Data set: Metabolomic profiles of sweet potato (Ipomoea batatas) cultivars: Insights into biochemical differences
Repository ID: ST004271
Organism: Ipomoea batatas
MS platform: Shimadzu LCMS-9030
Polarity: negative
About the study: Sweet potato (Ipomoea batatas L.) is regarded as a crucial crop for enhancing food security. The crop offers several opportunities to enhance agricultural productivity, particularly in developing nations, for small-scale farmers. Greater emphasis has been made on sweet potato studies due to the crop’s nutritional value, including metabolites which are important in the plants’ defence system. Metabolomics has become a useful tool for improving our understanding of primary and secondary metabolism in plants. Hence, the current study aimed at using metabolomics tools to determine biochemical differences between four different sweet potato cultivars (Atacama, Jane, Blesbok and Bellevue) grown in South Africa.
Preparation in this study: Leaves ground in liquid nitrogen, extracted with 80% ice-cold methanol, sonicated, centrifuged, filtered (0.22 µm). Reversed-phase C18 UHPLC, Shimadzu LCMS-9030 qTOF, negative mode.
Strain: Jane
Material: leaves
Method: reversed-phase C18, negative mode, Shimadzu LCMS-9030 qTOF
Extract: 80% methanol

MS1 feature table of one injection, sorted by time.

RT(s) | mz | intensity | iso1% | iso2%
598 | 834.6235 | 1.7e3 | - | -
599 | 900.6042 | 1.1e3 | 67 | -
600 | 439.3225 | 1.2e3 | - | -
600 | 825.5903 | 1.6e3 | - | -
600 | 823.5917 | 3.8e3 | - | -
601 | 824.5882 | 3.2e3 | - | -
602 | 613.4081 | 3.3e3 | - | -
602 | 612.4129 | 3.3e3 | - | -
603 | 614.4104 | 1.2e3 | - | -
607 | 973.5527 | 4.0e3 | - | -
609 | 703.3561 | 1.2e3 | - | -
609 | 974.5543 | 2.2e3 | - | -
611 | 623.3053 | 1.1e3 | - | -
611 | 621.3068 | 2.0e3 | - | -
611 | 587.3300 | 2.7e3 | - | -
615 | 853.6215 | 1.6e3 | - | -
616 | 446.3769 | 2.7e3 | - | -
617 | 433.3457 | 2.9e3 | - | -
618 | 852.6196 | 3.6e3 | - | -
618 | 948.5992 | 1.5e3 | - | -
618 | 928.6364 | 1.2e3 | - | -
619 | 759.7147 | 1.3e3 | - | -
620 | 808.5360 | 2.8e3 | - | -
620 | 759.6916 | 1.5e3 | - | -
620 | 775.5343 | 2.6e3 | 51 | -
620 | 947.5977 | 3.2e3 | - | -
620 | 811.5176 | 1.5e3 | - | -
620 | 815.6467 | 3.1e3 | - | -
620 | 831.4796 | 1.8e3 | - | -
620 | 809.5385 | 1.6e3 | - | -
620 | 816.5019 | 1.3e3 | 60 | -
621 | 827.5349 | 2.5e3 | - | -
621 | 847.4961 | 1.3e3 | - | -
621 | 714.5446 | 2.9e3 | - | -
621 | 830.4744 | 2.2e3 | - | -
622 | 812.4636 | 2.4e3 | 62 | -
622 | 846.4946 | 4.4e3 | - | -
622 | 761.5527 | 1.8e3 | - | -
622 | 842.4954 | 1.6e3 | 53 | -
623 | 862.6549 | 1.8e3 | - | -
624 | 752.5183 | 1.7e3 | - | -
624 | 816.6499 | 1.2e3 | - | -
624 | 758.7474 | 1.1e3 | - | -
625 | 759.6957 | 1.4e3 | - | -
626 | 758.7101 | 3.0e3 | - | -
626 | 810.5160 | 2.7e3 | - | -
626 | 748.6613 | 1.4e3 | - | -
627 | 759.7347 | 1.2e3 | - | -
631 | 734.4779 | 1.5e3 | - | -
633 | 817.5113 | 1.3e3 | - | -
635 | 819.5279 | 3.5e3 | - | -
636 | 820.5313 | 1.9e3 | 38 | -
638 | 858.6329 | 1.2e3 | - | -
648 | 987.6276 | 1.4e3 | - | -
651 | 311.2018 | 1.7e3 | - | -
652 | 112.9852 | 1.6e3 | - | -
655 | 710.4862 | 2.6e3 | - | -
655 | 784.5592 | 2.1e3 | - | -
655 | 383.3534 | 1.2e3 | - | -
660 | 819.5280 | 1.7e3 | - | -
661 | 984.6005 | 1.4e3 | - | -
662 | 983.5966 | 2.1e3 | - | -
663 | 760.5584 | 1.1e3 | - | -
665 | 441.3378 | 1.2e3 | 45 | -
665 | 742.5485 | 1.6e3 | - | -
674 | 134.8943 | 1.7e3 | - | -
684 | 174.9558 | 2.6e3 | - | -
687 | 172.8304 | 1.3e3 | - | -
687 | 170.8329 | 1.7e3 | - | -
691 | 219.8456 | 1.1e3 | - | -
693 | 160.8417 | 1.7e3 | - | -
694 | 162.8387 | 1.7e3 | - | -
698 | 170.8706 | 1.1e3 | - | -
699 | 221.9467 | 1.7e3 | - | -
699 | 472.8338 | 1.6e3 | - | -
699 | 219.0509 | 1.1e3 | - | -
700 | 320.8863 | 1.8e3 | - | -
702 | 338.8684 | 2.3e3 | - | -
702 | 328.8293 | 1.5e3 | - | -
702 | 102.9483 | 1.4e3 | - | -
703 | 478.7900 | 1.2e3 | - | -
703 | 470.8259 | 1.8e3 | - | -
704 | 196.8866 | 2.2e3 | - | -
704 | 132.8674 | 1.6e3 | - | -
705 | 406.8604 | 1.3e3 | - | -
705 | 322.8797 | 2.8e3 | - | -
705 | 134.8649 | 1.7e3 | - | -
705 | 300.8324 | 1.5e3 | - | -
705 | 476.7764 | 1.5e3 | - | -
705 | 404.8466 | 1.1e3 | - | -
706 | 338.8727 | 1.8e3 | - | -
706 | 312.8520 | 1.8e3 | - | -
706 | 338.8676 | 2.1e3 | - | -
706 | 554.7199 | 2.5e3 | - | -
706 | 484.8030 | 1.7e3 | - | -
706 | 456.7558 | 1.2e3 | - | -
706 | 498.7842 | 1.6e3 | - | -
706 | 414.7550 | 1.4e3 | - | -
707 | 307.8568 | 2.7e3 | - | -
707 | 344.8278 | 1.1e3 | - | -
707 | 334.8635 | 1.2e3 | - | -
707 | 180.8994 | 2.5e3 | - | -
707 | 252.8297 | 1.2e3 | - | -
708 | 196.8849 | 1.7e3 | - | -
708 | 335.8623 | 1.4e3 | - | -
708 | 340.8359 | 2.8e3 | - | -
708 | 342.8204 | 2.0e3 | - | -
708 | 264.8744 | 1.7e3 | - | -
708 | 310.8634 | 1.4e3 | - | -
708 | 408.7908 | 1.4e3 | - | -
708 | 326.8303 | 3.2e3 | - | -
708 | 258.9158 | 1.9e3 | - | -
708 | 298.8349 | 3.1e3 | - | -
708 | 262.8584 | 2.1e3 | - | -
708 | 386.8418 | 3.0e3 | - | -
708 | 410.8041 | 2.9e3 | - | -
709 | 396.7885 | 1.7e3 | - | -
709 | 309.8651 | 1.2e3 | - | -
709 | 316.8018 | 1.2e3 | - | -
709 | 178.9777 | 1.1e3 | - | -
710 | 492.7714 | 1.3e3 | - | -
710 | 424.7842 | 2.9e3 | - | -
711 | 352.8538 | 1.3e3 | - | -
711 | 376.8513 | 1.2e3 | - | -
712 | 136.9094 | 1.2e3 | - | -
712 | 306.8681 | 1.6e3 | - | -
713 | 196.8880 | 2.2e3 | - | -
717 | 338.8619 | 1.2e3 | - | -
720 | 264.8747 | 1.1e3 | - | -
723 | 424.8184 | 1.2e3 | - | -
